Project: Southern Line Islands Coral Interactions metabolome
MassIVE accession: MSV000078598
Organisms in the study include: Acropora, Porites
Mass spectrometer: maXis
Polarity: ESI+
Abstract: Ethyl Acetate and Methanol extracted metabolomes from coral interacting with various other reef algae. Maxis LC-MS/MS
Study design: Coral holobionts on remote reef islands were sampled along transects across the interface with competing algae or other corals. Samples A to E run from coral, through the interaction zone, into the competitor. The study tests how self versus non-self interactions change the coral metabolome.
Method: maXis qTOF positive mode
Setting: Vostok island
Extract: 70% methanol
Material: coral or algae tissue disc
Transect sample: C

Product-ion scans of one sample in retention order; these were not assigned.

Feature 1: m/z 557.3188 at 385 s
m/z = 95.083, 100.044, 104.108, 110.104, 117.093, 127.037, 137.122, 191.005, 221.227, 239.237, 240.236, 258.130, 289.149, 289.169, 303.167, 309.168, 313.273, 313.304, 323.189, 324.998, 331.271, 352.979, 353.787, 372.161, 420.504, 447.233, 500.442, 519.081
intensity = 24, 20, 27, 24, 24, 20, 20, 36, 42, 100, 24, 20, 26, 20, 26, 21, 100, 31, 25, 25, 20, 21, 22, 25, 20, 21, 26, 20

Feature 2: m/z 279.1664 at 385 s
m/z = 114.966, 117.073, 124.117, 131.002, 134.943, 135.081, 137.057, 143.035, 147.026, 149.022, 150.029, 153.010, 164.977, 170.101, 190.053, 206.120, 206.192, 211.030, 212.159, 213.923, 219.103, 223.884, 224.118, 236.953, 246.105, 247.052, 262.078, 277.235
intensity = 16, 18, 16, 20, 15, 16, 20, 16, 20, 100, 20, 17, 16, 20, 15, 17, 18, 18, 15, 15, 17, 23, 16, 15, 16, 18, 19, 15

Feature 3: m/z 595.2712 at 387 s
m/z = 123.042, 130.046, 134.081, 137.094, 158.996, 190.073, 209.075, 210.972, 246.971, 282.974, 290.161, 297.239, 301.141, 313.265, 320.885, 347.180, 387.310, 404.264, 427.080, 462.835, 485.571, 489.768, 494.214, 507.353, 535.221, 551.253, 577.231, 593.313
intensity = 48, 55, 52, 48, 47, 100, 58, 50, 49, 51, 55, 50, 51, 48, 51, 57, 58, 44, 55, 51, 56, 47, 49, 50, 53, 57, 45, 50

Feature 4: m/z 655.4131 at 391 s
m/z = 55.954, 101.058, 115.072, 141.158, 145.047, 145.065, 163.059, 164.063, 180.185, 193.080, 221.228, 239.235, 240.236, 289.162, 313.272, 314.276, 315.275, 331.285, 335.137, 346.958, 386.245, 387.255, 392.314, 415.965, 419.223, 439.279, 484.383, 485.567
intensity = 6, 6, 6, 7, 9, 8, 15, 10, 6, 7, 6, 48, 12, 6, 100, 29, 10, 18, 8, 7, 6, 7, 9, 6, 6, 8, 6, 7

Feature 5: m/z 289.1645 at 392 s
m/z = 94.016, 97.063, 101.952, 104.999, 105.073, 119.015, 130.024, 131.001, 132.002, 133.102, 141.009, 149.015, 151.018, 152.833, 152.983, 153.989, 162.915, 167.023, 169.085, 177.018, 181.074, 183.075, 193.235, 222.876, 222.906, 227.022, 241.012, 246.946
intensity = 27, 24, 25, 31, 25, 26, 29, 100, 23, 24, 26, 42, 33, 30, 23, 26, 29, 38, 25, 26, 27, 30, 28, 25, 28, 25, 53, 26

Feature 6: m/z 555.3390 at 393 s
m/z = 98.982, 129.055, 135.118, 150.820, 155.046, 163.075, 177.023, 184.072, 201.088, 211.105, 219.015, 221.227, 233.091, 234.094, 239.234, 289.153, 290.155, 291.108, 291.155, 291.197, 308.167, 313.284, 314.272, 342.041, 364.119, 396.194, 440.804, 553.317
intensity = 14, 9, 9, 8, 18, 8, 24, 8, 7, 7, 7, 8, 48, 11, 14, 100, 15, 7, 8, 8, 13, 22, 18, 8, 8, 8, 7, 8

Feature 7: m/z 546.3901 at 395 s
m/z = 104.106, 124.994, 137.018, 144.100, 146.108, 146.987, 184.075, 194.993, 236.147, 237.149, 242.295, 277.172, 279.201, 305.206, 306.207, 312.948, 339.293, 365.320, 441.299, 442.296, 452.819, 457.294, 471.919, 473.191, 530.347, 530.379, 538.374, 544.349
intensity = 22, 18, 20, 25, 19, 23, 100, 24, 30, 18, 21, 29, 18, 19, 18, 22, 23, 22, 57, 22, 20, 71, 23, 22, 21, 19, 32, 20

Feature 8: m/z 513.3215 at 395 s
m/z = 104.104, 111.119, 119.082, 137.101, 145.068, 175.148, 178.105, 197.086, 220.091, 220.931, 236.157, 237.103, 259.141, 262.142, 264.112, 279.883, 284.034, 289.162, 300.922, 321.081, 324.313, 332.221, 333.202, 434.790, 452.108, 457.844, 495.796, 510.349
intensity = 67, 70, 78, 62, 68, 68, 63, 92, 62, 65, 68, 62, 86, 62, 71, 63, 70, 65, 100, 65, 67, 63, 71, 65, 70, 62, 87, 84

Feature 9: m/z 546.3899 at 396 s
m/z = 104.106, 144.098, 147.103, 162.116, 177.126, 184.073, 186.076, 190.797, 193.097, 200.127, 209.071, 218.144, 221.113, 236.145, 237.156, 277.136, 278.204, 304.207, 322.234, 345.159, 360.172, 400.233, 428.975, 441.297, 457.282, 458.298, 481.519, 544.361
intensity = 22, 21, 21, 21, 22, 100, 21, 25, 24, 21, 24, 22, 23, 93, 21, 21, 22, 39, 21, 26, 25, 22, 29, 46, 32, 49, 21, 29

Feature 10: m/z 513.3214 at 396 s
m/z = 100.984, 106.046, 118.049, 132.089, 136.994, 149.135, 159.137, 163.152, 185.130, 203.957, 237.082, 245.219, 264.244, 274.178, 286.869, 317.284, 319.923, 329.929, 347.210, 351.925, 358.983, 359.900, 369.249, 371.271, 379.376, 406.910, 417.884, 458.811
intensity = 30, 41, 100, 30, 43, 29, 36, 37, 34, 36, 36, 29, 34, 31, 39, 33, 40, 33, 30, 37, 32, 32, 34, 30, 34, 36, 37, 33

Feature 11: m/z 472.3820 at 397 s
m/z = 97.064, 137.129, 155.132, 167.144, 172.145, 180.977, 186.949, 222.879, 236.150, 236.178, 237.125, 237.156, 239.106, 243.288, 256.113, 264.970, 270.850, 271.155, 278.147, 285.017, 286.313, 357.198, 359.806, 379.764, 424.834, 439.292, 450.223, 452.142
intensity = 18, 22, 26, 21, 18, 21, 20, 18, 100, 22, 25, 20, 18, 24, 18, 18, 21, 27, 21, 21, 19, 19, 24, 20, 22, 21, 19, 18

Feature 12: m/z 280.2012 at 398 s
m/z = 112.981, 130.943, 136.930, 141.004, 149.022, 150.024, 170.046, 178.121, 179.121, 183.128, 184.075, 206.032, 207.208, 210.103, 215.051, 217.058, 218.003, 219.100, 221.111, 223.108, 224.127, 227.025, 228.994, 236.953, 258.101, 261.106, 271.125, 278.151
intensity = 36, 52, 47, 64, 48, 41, 65, 59, 41, 57, 73, 53, 46, 51, 47, 43, 49, 58, 38, 56, 100, 42, 53, 68, 37, 47, 37, 48

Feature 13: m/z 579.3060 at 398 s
m/z = 165.161, 189.159, 197.089, 212.983, 230.995, 242.283, 249.002, 265.193, 273.197, 275.151, 287.014, 289.182, 297.160, 301.112, 308.912, 332.323, 345.232, 353.267, 354.269, 359.168, 376.316, 378.052, 382.924, 403.249, 419.199, 506.928, 521.247, 562.251
intensity = 29, 22, 21, 36, 23, 26, 22, 20, 23, 27, 23, 24, 24, 21, 21, 26, 21, 100, 50, 21, 21, 22, 28, 23, 21, 28, 20, 22

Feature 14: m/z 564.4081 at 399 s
m/z = 104.106, 132.110, 132.134, 135.049, 180.100, 185.040, 227.100, 236.102, 258.174, 273.000, 290.189, 304.041, 308.154, 309.066, 347.180, 351.059, 373.676, 377.228, 390.226, 403.213, 416.790, 430.489, 476.292, 501.333, 505.213, 509.285, 561.385, 562.370
intensity = 100, 41, 28, 29, 29, 34, 26, 29, 28, 28, 27, 28, 28, 30, 29, 34, 29, 27, 33, 28, 32, 28, 28, 30, 28, 28, 31, 63

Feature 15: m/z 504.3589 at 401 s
m/z = 104.108, 119.082, 126.034, 141.146, 146.978, 162.063, 164.987, 171.907, 175.113, 191.023, 195.007, 215.056, 237.137, 239.238, 250.074, 303.174, 304.145, 393.161, 401.249, 402.226, 405.153, 409.290, 409.818, 420.222, 433.289, 445.267, 446.280, 483.350
intensity = 35, 18, 17, 22, 18, 21, 19, 21, 19, 17, 37, 17, 19, 18, 17, 22, 19, 19, 18, 17, 19, 18, 22, 21, 19, 100, 27, 20

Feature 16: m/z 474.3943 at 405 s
m/z = 97.008, 102.859, 135.081, 191.108, 217.090, 218.143, 232.975, 236.150, 237.155, 242.150, 242.928, 243.210, 248.974, 249.147, 261.106, 305.205, 313.272, 369.144, 372.073, 381.776, 392.952, 403.225, 405.162, 412.389, 415.256, 449.750, 456.389, 472.378
intensity = 12, 20, 12, 12, 15, 14, 18, 100, 13, 14, 12, 14, 12, 12, 13, 12, 12, 14, 14, 14, 13, 12, 13, 13, 13, 13, 20, 14

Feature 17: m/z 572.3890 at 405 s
m/z = 77.972, 81.049, 104.108, 146.062, 146.980, 183.886, 184.072, 185.067, 242.066, 247.203, 258.104, 262.978, 271.273, 302.218, 308.996, 313.271, 317.209, 351.317, 375.313, 389.305, 390.321, 445.263, 458.248, 472.326, 479.189, 481.956, 483.311, 564.345
intensity = 36, 25, 25, 28, 28, 31, 100, 57, 25, 48, 32, 30, 34, 27, 28, 31, 25, 29, 25, 31, 29, 35, 26, 29, 39, 31, 29, 30

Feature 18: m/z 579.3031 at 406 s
m/z = 104.106, 110.043, 121.065, 133.027, 155.174, 159.021, 207.004, 223.161, 230.994, 235.130, 241.240, 249.002, 257.024, 282.984, 307.252, 315.230, 324.030, 341.043, 343.039, 344.042, 353.265, 354.270, 395.279, 423.269, 429.861, 459.365, 576.407, 577.285
intensity = 5, 5, 6, 9, 4, 5, 5, 4, 20, 5, 4, 16, 4, 4, 5, 5, 4, 14, 5, 7, 100, 23, 6, 4, 5, 5, 5, 4

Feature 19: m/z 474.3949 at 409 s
m/z = 109.095, 129.057, 149.079, 158.161, 218.138, 221.111, 235.127, 236.148, 237.149, 238.149, 239.244, 242.915, 256.033, 265.287, 279.054, 297.173, 317.162, 327.990, 337.137, 338.974, 375.216, 380.089, 406.155, 408.199, 456.365, 457.366, 458.375, 471.214
intensity = 7, 7, 7, 7, 7, 8, 7, 100, 11, 13, 8, 8, 7, 7, 8, 7, 9, 7, 6, 7, 6, 7, 7, 6, 47, 10, 8, 7

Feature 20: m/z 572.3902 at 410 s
m/z = 95.080, 104.105, 113.956, 125.063, 136.992, 144.103, 164.920, 177.110, 184.071, 185.081, 191.061, 248.220, 265.086, 290.198, 292.165, 296.142, 319.190, 319.254, 320.906, 342.206, 371.175, 371.301, 402.290, 446.286, 474.091, 483.304, 495.285, 499.854
intensity = 21, 21, 28, 19, 23, 21, 22, 21, 100, 19, 18, 29, 25, 21, 21, 22, 18, 21, 21, 18, 18, 25, 19, 18, 21, 33, 23, 19

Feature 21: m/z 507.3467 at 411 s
m/z = 104.110, 165.089, 188.063, 195.000, 216.143, 219.130, 237.109, 239.228, 251.120, 268.092, 301.167, 313.321, 316.036, 320.001, 320.246, 323.102, 337.195, 351.846, 371.169, 371.205, 425.190, 443.352, 445.264, 446.275, 470.397, 489.843, 504.868, 505.332
intensity = 50, 48, 46, 95, 43, 45, 49, 47, 42, 54, 41, 47, 44, 46, 44, 50, 40, 40, 45, 43, 44, 48, 75, 100, 50, 44, 47, 60

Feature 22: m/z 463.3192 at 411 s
m/z = 115.158, 124.079, 155.011, 194.107, 199.108, 203.931, 211.093, 225.104, 227.145, 233.120, 251.120, 253.067, 277.139, 281.059, 291.158, 311.882, 321.209, 322.362, 332.206, 343.153, 343.201, 354.112, 381.262, 420.250, 432.274, 439.241, 443.264, 447.215
intensity = 78, 97, 80, 76, 100, 90, 75, 88, 86, 68, 71, 78, 75, 86, 75, 81, 71, 100, 80, 70, 86, 76, 85, 71, 73, 90, 90, 76

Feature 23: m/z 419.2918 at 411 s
m/z = 112.979, 123.086, 125.112, 133.108, 145.060, 162.093, 164.915, 167.896, 179.014, 189.162, 193.074, 227.094, 233.077, 238.106, 290.215, 293.930, 302.021, 307.179, 319.197, 321.143, 341.864, 357.235, 362.203, 389.267, 391.193, 401.188, 417.215, 417.259
intensity = 56, 54, 40, 56, 63, 42, 56, 40, 42, 46, 45, 59, 44, 46, 45, 46, 48, 55, 51, 46, 85, 44, 45, 49, 44, 43, 49, 100

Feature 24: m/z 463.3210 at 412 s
m/z = 104.108, 137.036, 171.057, 201.133, 201.164, 201.885, 216.141, 223.129, 226.141, 258.155, 302.700, 306.894, 309.171, 320.023, 320.197, 327.872, 336.151, 342.262, 345.144, 349.223, 366.142, 368.828, 372.265, 383.156, 383.243, 404.273, 445.305, 461.272
intensity = 63, 62, 62, 76, 66, 62, 72, 88, 91, 66, 90, 69, 62, 63, 69, 75, 68, 65, 82, 62, 65, 69, 99, 100, 71, 84, 68, 66

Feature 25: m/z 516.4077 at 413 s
m/z = 104.109, 123.088, 132.103, 134.982, 143.113, 238.115, 240.918, 241.150, 249.181, 256.122, 272.135, 280.239, 286.308, 305.173, 307.158, 331.224, 348.260, 369.138, 376.316, 379.283, 389.173, 402.981, 415.265, 419.182, 419.737, 448.024, 460.291, 499.382
intensity = 93, 70, 95, 72, 68, 96, 81, 70, 65, 63, 68, 68, 65, 75, 77, 61, 74, 72, 63, 65, 67, 68, 89, 91, 100, 70, 65, 95

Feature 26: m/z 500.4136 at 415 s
m/z = 95.084, 98.982, 104.106, 111.117, 125.094, 150.062, 177.168, 236.147, 237.149, 239.099, 282.961, 325.199, 357.852, 367.266, 370.140, 393.472, 394.250, 397.081, 400.061, 401.177, 411.306, 447.426, 457.081, 461.816, 478.283, 481.374, 482.389, 484.385
intensity = 23, 26, 20, 20, 28, 21, 30, 100, 32, 28, 24, 24, 23, 25, 21, 25, 21, 23, 23, 20, 25, 24, 26, 23, 27, 22, 31, 21

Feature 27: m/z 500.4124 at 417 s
m/z = 113.056, 117.094, 144.106, 187.152, 189.025, 200.129, 220.153, 236.148, 237.150, 246.139, 247.202, 274.999, 280.132, 290.103, 301.139, 314.146, 331.148, 339.288, 350.678, 369.118, 395.310, 410.297, 411.321, 447.287, 463.240, 482.384, 483.288, 483.385
intensity = 9, 5, 5, 5, 6, 6, 7, 100, 14, 6, 6, 5, 6, 5, 5, 7, 6, 6, 6, 5, 7, 5, 5, 5, 5, 32, 5, 6

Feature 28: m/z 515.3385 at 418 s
m/z = 187.109, 194.934, 201.040, 209.079, 217.083, 229.068, 240.239, 270.313, 271.312, 275.128, 275.154, 280.165, 281.169, 291.117, 293.210, 306.203, 315.824, 334.860, 339.292, 363.180, 388.854, 410.861, 425.292, 459.134, 459.291, 468.211, 479.811, 512.796
intensity = 64, 66, 73, 73, 68, 77, 100, 93, 71, 68, 66, 64, 96, 71, 71, 71, 66, 80, 88, 68, 71, 86, 66, 91, 70, 84, 73, 80

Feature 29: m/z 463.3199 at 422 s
m/z = 108.091, 125.061, 126.974, 136.833, 143.040, 171.055, 177.166, 186.084, 205.110, 213.155, 215.083, 215.176, 224.090, 233.078, 237.115, 247.093, 252.858, 259.115, 273.174, 301.050, 349.190, 357.902, 369.176, 373.230, 375.324, 399.250, 417.248, 421.190
intensity = 86, 88, 88, 100, 100, 76, 84, 92, 71, 86, 84, 75, 84, 92, 80, 90, 76, 75, 98, 92, 86, 98, 82, 75, 90, 80, 92, 90

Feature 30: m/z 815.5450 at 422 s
m/z = 123.044, 159.099, 175.095, 205.116, 242.735, 291.244, 310.913, 313.124, 321.195, 375.243, 399.242, 403.733, 420.288, 448.164, 460.834, 479.294, 547.359, 569.829, 680.960, 699.734, 714.255, 733.307, 740.964, 752.380, 769.593, 773.457, 811.516, 813.820
intensity = 76, 58, 71, 78, 44, 78, 82, 53, 62, 44, 60, 100, 64, 53, 64, 44, 55, 60, 49, 40, 45, 56, 36, 56, 53, 51, 47, 49
